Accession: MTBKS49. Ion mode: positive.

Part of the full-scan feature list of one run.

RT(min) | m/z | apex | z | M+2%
0.08 | 186.967 | 2.0e2 | - | -
0.24 | 182.962 | 1.1e2 | - | -
0.44 | 182.962 | 1.1e2 | - | -
0.58 | 139.986 | 1.3e2 | - | -
0.59 | 182.963 | 1.1e2 | - | -
0.71 | 312.914 | 3.2e2 | - | -
0.71 | 128.019 | 2.7e2 | - | -
0.71 | 239.964 | 2.2e2 | 1 | -
0.72 | 223.984 | 8.1e2 | - | -
0.72 | 125.982 | 7.4e2 | - | -
0.72 | 442.869 | 6.3e2 | 1 | 39
0.72 | 184.958 | 3.9e2 | - | -
0.72 | 183.961 | 3.3e2 | - | -
0.72 | 200.969 | 3.1e2 | - | -
0.72 | 398.897 | 3.1e2 | - | -
0.72 | 224.987 | 3.0e2 | - | -
0.72 | 414.874 | 2.3e2 | - | -
0.72 | 399.900 | 1.5e2 | - | -
0.72 | 528.856 | 1.5e2 | - | -
0.72 | 201.971 | 1.4e2 | - | -
0.72 | 642.843 | 1.3e2 | - | -
0.72 | 672.826 | 1.3e2 | - | -
0.72 | 313.913 | 1.2e2 | - | -
0.72 | 530.853 | 1.1e2 | - | -
0.72 | 241.995 | 1.1e2 | - | -
0.72 | 544.838 | 1.1e2 | - | -
0.72 | 415.872 | 1.1e2 | - | -
0.73 | 198.931 | 1.3e3 | - | -
0.73 | 214.911 | 1.1e3 | - | -
0.73 | 109.999 | 1.1e3 | - | -
0.73 | 182.957 | 8.5e2 | - | -
0.73 | 458.847 | 7.9e2 | 1 | 27
0.73 | 328.891 | 5.6e2 | 1 | 22
0.73 | 111.009 | 5.2e2 | - | -
0.73 | 572.827 | 5.2e2 | 1 | 41
0.73 | 112.005 | 5.2e2 | - | -
0.73 | 344.868 | 4.5e2 | - | -
0.73 | 474.825 | 3.8e2 | - | -
0.73 | 199.938 | 3.8e2 | - | -
0.73 | 200.934 | 3.5e2 | - | -
0.73 | 225.984 | 3.1e2 | 1 | -
0.73 | 556.849 | 3.1e2 | 1 | 64
0.73 | 110.260 | 2.6e2 | - | -
0.73 | 400.898 | 2.5e2 | - | -
0.73 | 151.034 | 2.3e2 | - | -
0.73 | 110.315 | 2.3e2 | - | -
0.73 | 239.962 | 2.3e2 | 1 | -
0.73 | 416.875 | 2.1e2 | 1 | -
0.73 | 702.782 | 1.8e2 | - | -
0.73 | 114.989 | 1.5e2 | - | -
0.73 | 688.802 | 1.4e2 | - | -
0.73 | 590.815 | 1.4e2 | - | -
0.73 | 202.969 | 1.4e2 | - | -
0.74 | 588.807 | 3.6e2 | 1 | -
0.74 | 686.807 | 1.6e2 | - | -
0.74 | 216.947 | 1.6e2 | - | -
0.74 | 658.815 | 1.3e2 | - | -
0.74 | 432.851 | 1.3e2 | - | -
0.74 | 718.764 | 1.1e2 | - | -
0.76 | 146.164 | 1.8e2 | - | -
0.77 | 320.860 | 1.5e3 | 1 | 41
0.77 | 336.837 | 1.2e3 | - | -
0.77 | 338.838 | 3.6e2 | - | -
0.77 | 236.900 | 2.6e2 | - | -
0.78 | 488.784 | 3.4e2 | - | -
0.78 | 404.823 | 2.4e2 | - | -
0.78 | 662.664 | 1.7e2 | - | -
0.79 | 212.839 | 5.7e2 | - | -
0.79 | 380.760 | 4.9e2 | - | -
0.79 | 718.604 | 2.9e2 | - | -
0.79 | 794.616 | 2.1e2 | - | -
0.79 | 656.708 | 1.9e2 | - | -
0.79 | 572.745 | 1.8e2 | - | -
0.79 | 746.626 | 1.7e2 | - | -
0.79 | 748.630 | 1.2e2 | - | -
0.79 | 1236.400 | 1.1e2 | - | -
0.80 | 504.760 | 3.3e2 | - | -
0.80 | 800.574 | 3.0e2 | - | -
0.80 | 634.647 | 2.5e2 | - | -
0.80 | 756.640 | 2.2e2 | - | -
0.80 | 588.722 | 2.1e2 | - | -
0.80 | 1054.465 | 1.9e2 | - | -
0.80 | 868.555 | 1.8e2 | - | -
0.80 | 954.526 | 1.8e2 | - | -
0.80 | 740.664 | 1.7e2 | - | -
0.80 | 700.627 | 1.6e2 | - | -
0.80 | 784.586 | 1.6e2 | - | -
0.80 | 1214.413 | 1.6e2 | - | -
0.80 | 1122.445 | 1.5e2 | - | -
0.80 | 1050.492 | 1.4e2 | - | -
0.80 | 506.759 | 1.4e2 | - | -
0.80 | 616.669 | 1.4e2 | - | -
0.80 | 674.681 | 1.3e2 | - | -
0.80 | 998.518 | 1.3e2 | - | -
0.80 | 1030.504 | 1.3e2 | - | -
0.80 | 1010.503 | 1.2e2 | - | -
0.80 | 742.665 | 1.2e2 | - | -
0.80 | 1076.492 | 1.1e2 | - | -
0.80 | 542.722 | 2.7e3 | - | -
0.80 | 458.760 | 1.9e3 | - | -
0.80 | 544.722 | 1.5e3 | - | -
0.80 | 292.841 | 1.4e3 | - | -
0.80 | 122.920 | 1.4e3 | - | -
0.80 | 460.760 | 9.8e2 | - | -
0.80 | 208.882 | 6.9e2 | - | -
0.80 | 546.723 | 4.0e2 | - | -
0.80 | 628.691 | 3.7e2 | - | -
0.80 | 796.609 | 3.6e2 | - | -
0.80 | 526.752 | 3.6e2 | - | -
0.80 | 712.646 | 3.5e2 | - | -
0.80 | 124.922 | 3.4e2 | - | -
0.80 | 878.568 | 3.3e2 | - | -
0.80 | 964.527 | 2.9e2 | - | -
0.80 | 442.789 | 2.5e2 | - | -
0.80 | 274.869 | 2.4e2 | - | -
0.80 | 528.750 | 1.9e2 | - | -
0.80 | 1216.417 | 1.6e2 | - | -
0.80 | 694.672 | 1.5e2 | - | -
0.80 | 778.633 | 1.5e2 | - | -
0.80 | 862.584 | 1.4e2 | - | -
0.80 | 996.520 | 1.1e2 | - | -
0.82 | 222.985 | 6.4e2 | - | -
0.82 | 296.061 | 2.1e2 | - | -
0.82 | 222.026 | 2.0e2 | - | -
0.82 | 1032.511 | 1.7e2 | 1 | 83
0.82 | 1353.346 | 1.1e2 | - | -
0.83 | 240.860 | 1.5e3 | - | -
0.83 | 341.810 | 1.4e3 | - | -
0.83 | 139.911 | 1.2e3 | - | -
0.83 | 947.520 | 7.3e2 | - | -
0.83 | 1048.474 | 5.7e2 | - | -
0.83 | 1050.471 | 5.5e2 | - | -
0.83 | 343.811 | 4.9e2 | - | -
0.83 | 242.861 | 4.3e2 | - | -
0.83 | 850.569 | 2.4e2 | - | -
0.83 | 830.599 | 2.2e2 | - | -
0.83 | 729.642 | 2.1e2 | - | -
0.83 | 1052.481 | 2.1e2 | - | -
0.83 | 1454.298 | 1.8e2 | - | -
0.83 | 1254.379 | 1.5e2 | - | -
0.83 | 1234.419 | 1.5e2 | - | -
0.83 | 933.551 | 1.4e2 | - | -
0.83 | 1010.519 | 1.4e2 | - | -
0.83 | 1135.455 | 1.1e2 | - | -
0.84 | 644.664 | 1.8e3 | - | -
0.84 | 543.713 | 1.4e3 | - | -
0.84 | 745.615 | 1.3e3 | - | -
0.84 | 846.566 | 1.0e3 | - | -
0.84 | 646.663 | 9.8e2 | - | -
0.84 | 747.615 | 8.3e2 | - | -
0.84 | 848.568 | 7.0e2 | - | -
0.84 | 444.761 | 5.1e2 | - | -
0.84 | 515.692 | 2.1e2 | - | -
0.84 | 1252.390 | 1.9e2 | - | -
0.85 | 104.100 | 8.8e2 | - | -
0.85 | 545.711 | 4.9e2 | - | -
0.85 | 105.110 | 1.7e2 | - | -
0.85 | 104.354 | 1.7e2 | - | -
0.85 | 219.022 | 1.4e2 | - | -
0.85 | 270.197 | 1.1e2 | - | -
0.85 | 148.058 | 3.8e2 | 1 | -
0.85 | 818.554 | 1.1e2 | - | -
0.85 | 252.969 | 1.1e2 | - | -
0.90 | 482.023 | 3.0e2 | - | -
0.90 | 582.974 | 1.3e2 | - | -
0.91 | 263.009 | 9.0e2 | - | -
0.91 | 383.070 | 5.7e2 | - | -
0.91 | 715.863 | 2.1e2 | - | -
0.91 | 616.910 | 1.4e2 | - | -
0.91 | 365.100 | 1.2e2 | - | -
0.92 | 499.947 | 5.3e2 | - | -
0.92 | 614.911 | 3.8e2 | - | -
0.92 | 543.123 | 3.8e2 | 1 | -
0.92 | 501.944 | 1.7e2 | - | -
0.92 | 517.960 | 1.5e2 | - | -
0.93 | 513.957 | 2.7e3 | 1 | 37
0.93 | 988.961 | 2.5e2 | - | -
0.93 | 990.963 | 1.5e2 | 1 | -
0.93 | 497.987 | 1.5e2 | - | -
0.93 | 517.953 | 1.2e2 | - | -
0.93 | 649.882 | 1.2e2 | - | -
0.93 | 527.979 | 1.2e2 | - | -
0.94 | 346.042 | 2.8e2 | - | -
0.94 | 649.889 | 1.4e2 | - | -
0.95 | 277.027 | 4.6e2 | - | -
0.95 | 177.040 | 1.5e2 | - | -
0.96 | 308.084 | 8.9e2 | 1 | 9
0.96 | 461.995 | 1.4e2 | - | -
0.96 | 118.085 | 1.5e2 | - | -
0.97 | 818.109 | 1.4e2 | - | -
0.97 | 233.997 | 1.2e2 | - | -
0.97 | 497.979 | 1.1e2 | - | -
0.98 | 396.044 | 2.1e3 | 1 | 26
0.98 | 476.003 | 1.3e3 | 1 | 27
0.98 | 358.092 | 1.1e3 | 1 | 13
0.98 | 196.041 | 9.9e2 | 1 | 13
0.98 | 585.102 | 4.5e2 | 1 | 22
0.98 | 836.085 | 3.7e2 | 1 | 50
0.98 | 954.962 | 2.4e2 | 1 | -
0.98 | 951.002 | 2.3e2 | - | -
0.98 | 966.973 | 2.1e2 | 1 | -
0.98 | 913.049 | 2.1e2 | 1 | -
0.98 | 116.069 | 1.9e2 | - | -
0.98 | 745.135 | 1.6e2 | 1 | 27
0.98 | 952.983 | 1.6e2 | 1 | -
0.98 | 935.025 | 1.6e2 | 1 | -
0.98 | 146.063 | 1.5e2 | - | -
0.98 | 937.009 | 1.4e2 | 1 | 49
0.98 | 490.164 | 1.4e2 | - | -
0.98 | 818.118 | 1.3e2 | - | -
0.98 | 931.009 | 1.3e2 | - | -
0.98 | 664.108 | 1.2e2 | - | -
0.98 | 802.133 | 1.1e2 | - | -
0.98 | 505.148 | 1.1e2 | - | -
0.99 | 968.970 | 6.9e2 | 1 | 73
0.99 | 972.968 | 2.2e2 | 1 | 44
0.99 | 834.085 | 2.2e2 | 1 | -
0.99 | 244.088 | 2.1e2 | - | -
0.99 | 833.089 | 1.4e2 | - | -
0.99 | 438.051 | 1.2e2 | - | -
0.99 | 490.170 | 1.2e2 | - | -
1.00 | 146.060 | 1.7e2 | - | -
1.01 | 493.969 | 2.9e2 | 1 | 60
1.01 | 491.970 | 1.5e2 | - | -
1.04 | 230.987 | 1.3e2 | - | -
1.17 | 324.965 | 5.7e2 | 1 | 46
1.17 | 396.985 | 1.7e2 | - | -
1.17 | 322.964 | 1.5e2 | - | -
1.17 | 229.966 | 1.5e2 | - | -
1.18 | 231.971 | 2.9e2 | - | -
1.18 | 236.951 | 1.7e2 | - | -
1.18 | 233.968 | 1.4e2 | - | -
1.18 | 233.965 | 1.3e2 | - | -
1.20 | 366.976 | 1.2e2 | - | -
1.23 | 186.974 | 1.1e2 | - | -
1.23 | 366.973 | 1.4e2 | - | -
1.24 | 177.037 | 2.9e2 | - | -
1.24 | 408.986 | 1.2e2 | - | -
1.25 | 273.978 | 1.3e2 | - | -
1.28 | 141.957 | 2.4e2 | - | -
1.29 | 140.993 | 1.3e2 | - | -
1.30 | 479.954 | 3.7e2 | 1 | 54
1.30 | 118.084 | 3.0e2 | 1 | -
1.30 | 718.025 | 1.3e2 | - | -
1.31 | 130.084 | 2.8e2 | - | -
1.31 | 348.065 | 1.1e2 | - | -
1.32 | 277.028 | 1.8e2 | 1 | -
1.37 | 101.965 | 1.4e2 | 1 | -
1.39 | 145.953 | 1.9e2 | - | -
1.39 | 186.976 | 1.3e2 | - | -
1.40 | 143.957 | 4.1e2 | - | -
1.40 | 150.056 | 1.1e2 | - | -
1.44 | 310.084 | 3.0e2 | - | -
1.44 | 179.047 | 2.6e2 | - | -
1.44 | 340.077 | 1.2e2 | 1 | -
1.45 | 309.088 | 5.4e2 | - | -
1.45 | 308.078 | 2.2e3 | - | -
1.45 | 140.994 | 1.4e2 | - | -
1.47 | 291.967 | 1.3e2 | - | -
1.49 | 289.976 | 2.1e2 | 1 | -
1.50 | 440.975 | 1.6e2 | - | -
1.52 | 685.997 | 2.3e2 | 1 | 57
1.55 | 277.027 | 1.7e2 | - | -
1.55 | 178.034 | 1.5e2 | - | -
1.56 | 396.049 | 2.7e2 | - | -
1.56 | 414.012 | 2.3e2 | - | -
1.56 | 931.018 | 2.2e2 | 1 | 79
1.56 | 146.062 | 2.2e2 | 1 | 18
1.56 | 639.025 | 1.4e2 | - | -
1.56 | 476.004 | 1.4e2 | - | -
1.56 | 251.963 | 1.3e2 | - | -
1.57 | 196.042 | 6.9e2 | 1 | 14
1.57 | 358.093 | 5.6e2 | 1 | 15
1.57 | 968.973 | 4.2e2 | 1 | 83
1.57 | 491.968 | 4.2e2 | 1 | -
1.57 | 732.038 | 1.7e2 | 1 | 59
1.57 | 972.969 | 1.5e2 | - | -
1.57 | 416.010 | 1.1e2 | - | -
1.58 | 493.967 | 1.3e3 | 1 | 56
1.58 | 411.004 | 3.2e2 | 1 | 22
1.58 | 497.964 | 2.0e2 | 1 | 28
1.59 | 414.014 | 1.9e2 | - | -
1.66 | 213.960 | 5.6e2 | 1 | 52
1.67 | 228.964 | 2.2e2 | - | -
1.68 | 186.978 | 1.2e2 | - | -
1.69 | 326.963 | 1.5e2 | - | -
1.70 | 254.986 | 5.9e2 | - | -
1.70 | 256.972 | 4.5e2 | - | -
1.70 | 211.961 | 1.7e2 | 1 | -
1.70 | 169.973 | 1.2e2 | - | -
1.74 | 186.968 | 2.0e2 | - | -
1.78 | 332.129 | 2.4e2 | 1 | -
1.84 | 213.974 | 2.1e2 | - | -
1.84 | 215.975 | 6.9e2 | - | -
1.84 | 171.988 | 3.9e2 | - | -
1.84 | 101.021 | 2.9e2 | 1 | -
1.84 | 289.968 | 2.6e2 | 1 | -
1.84 | 292.976 | 2.3e2 | - | -
1.84 | 182.078 | 2.1e2 | 1 | -
1.84 | 173.984 | 1.6e2 | - | -
1.84 | 307.074 | 1.2e2 | - | -
1.84 | 294.973 | 1.1e2 | - | -
1.85 | 217.967 | 4.2e2 | - | -
1.85 | 407.993 | 2.0e2 | 1 | -
1.85 | 254.980 | 1.2e2 | - | -
1.93 | 121.063 | 1.1e2 | - | -
1.95 | 507.985 | 2.6e2 | - | -
1.96 | 509.980 | 1.3e2 | - | -
1.99 | 132.098 | 5.8e2 | - | -
2.04 | 140.031 | 1.3e2 | - | -
2.12 | 180.086 | 1.1e2 | - | -
2.15 | 184.983 | 2.4e2 | 1 | -
2.15 | 186.967 | 1.7e2 | - | -
2.16 | 142.007 | 1.6e2 | - | -
2.26 | 538.121 | 2.1e2 | - | -
2.32 | 146.061 | 3.4e2 | 1 | 10
2.32 | 247.985 | 1.3e2 | - | -
2.33 | 226.067 | 3.4e2 | - | -
2.35 | 210.073 | 1.8e2 | - | -
2.38 | 186.967 | 1.4e2 | - | -
2.49 | 120.077 | 5.8e2 | - | -
2.49 | 167.088 | 1.6e2 | - | -
2.49 | 240.046 | 1.5e2 | - | -
2.50 | 197.041 | 3.1e2 | - | -
2.51 | 520.976 | 5.3e2 | 1 | 57
2.52 | 385.100 | 5.6e2 | 1 | 10
2.52 | 146.058 | 4.0e2 | 1 | 3
2.52 | 223.051 | 3.5e2 | - | -
2.52 | 517.968 | 2.3e2 | - | -
2.52 | 518.975 | 1.5e2 | 1 | -
2.58 | 433.023 | 1.2e2 | - | -
2.59 | 178.087 | 1.1e2 | - | -
2.64 | 220.114 | 3.1e2 | 1 | -
2.79 | 536.016 | 4.0e2 | - | -
2.79 | 538.010 | 2.0e2 | - | -
2.79 | 192.140 | 2.0e2 | - | -
2.79 | 220.080 | 1.6e2 | 1 | -
2.79 | 238.089 | 1.6e2 | - | -
2.79 | 400.142 | 1.4e2 | - | -
2.80 | 188.108 | 1.5e2 | - | -
2.84 | 158.960 | 1.8e2 | - | -
2.92 | 287.997 | 1.3e2 | - | -
2.92 | 246.972 | 1.2e2 | - | -
2.94 | 186.967 | 1.5e2 | - | -
2.99 | 113.963 | 1.2e2 | - | -
3.00 | 485.112 | 7.6e2 | - | -
3.00 | 487.113 | 1.5e2 | 1 | -
3.01 | 487.108 | 1.2e2 | 1 | -
3.05 | 477.974 | 3.8e2 | - | -
3.05 | 479.970 | 2.2e2 | 1 | 26
3.10 | 186.967 | 1.4e2 | - | -
3.14 | 188.066 | 6.2e2 | 1 | -
3.14 | 205.094 | 4.1e2 | - | -
3.20 | 445.057 | 3.5e2 | 1 | 38
3.20 | 278.027 | 3.1e2 | - | -
3.20 | 163.073 | 2.7e2 | 1 | -
3.20 | 131.047 | 2.6e2 | - | -
3.20 | 365.116 | 1.7e2 | - | -
3.20 | 280.023 | 1.5e2 | - | -
3.28 | 385.037 | 1.1e2 | - | -
3.31 | 550.030 | 8.9e2 | 1 | 51
3.31 | 234.094 | 3.1e2 | - | -
3.31 | 470.074 | 1.7e2 | - | -
3.31 | 310.018 | 1.1e2 | - | -
3.32 | 414.153 | 1.6e3 | 1 | 11
3.32 | 202.120 | 8.9e2 | 1 | 9
3.32 | 548.028 | 3.1e2 | 1 | -
3.32 | 253.108 | 2.3e2 | - | -
3.32 | 381.135 | 2.2e2 | 1 | -
3.32 | 998.094 | 2.0e2 | 1 | 66
3.32 | 551.032 | 1.8e2 | - | -
3.32 | 254.102 | 1.7e2 | - | -
3.32 | 467.067 | 1.7e2 | - | -
3.32 | 862.215 | 1.4e2 | - | -
3.32 | 1043.138 | 1.3e2 | - | -
3.32 | 184.112 | 1.2e2 | - | -
3.34 | 504.981 | 8.6e2 | 1 | 54
3.34 | 207.054 | 7.0e2 | 1 | 8
3.34 | 130.062 | 6.7e2 | 1 | -
3.34 | 369.105 | 4.0e2 | 1 | -
3.34 | 422.017 | 1.2e2 | - | -
3.35 | 502.980 | 1.5e2 | 1 | -
3.35 | 259.118 | 1.3e2 | 1 | -
3.35 | 508.976 | 1.3e2 | - | -
3.42 | 249.082 | 2.7e2 | - | -
3.44 | 143.958 | 2.6e2 | - | -
3.49 | 757.211 | 5.2e2 | 1 | 15
3.49 | 611.157 | 1.4e2 | - | -
3.50 | 449.104 | 1.3e2 | - | -
3.50 | 145.953 | 1.2e2 | - | -
3.51 | 141.958 | 1.4e2 | - | -
3.55 | 184.983 | 1.9e2 | - | -
3.61 | 427.116 | 3.2e2 | - | -
3.61 | 865.185 | 2.3e2 | - | -
3.61 | 461.051 | 2.3e2 | - | -
3.61 | 507.058 | 2.1e2 | - | -
3.61 | 458.047 | 2.1e2 | - | -
3.61 | 231.025 | 1.7e2 | 2 | -
3.61 | 703.132 | 1.3e2 | - | -
3.61 | 186.966 | 1.3e2 | - | -
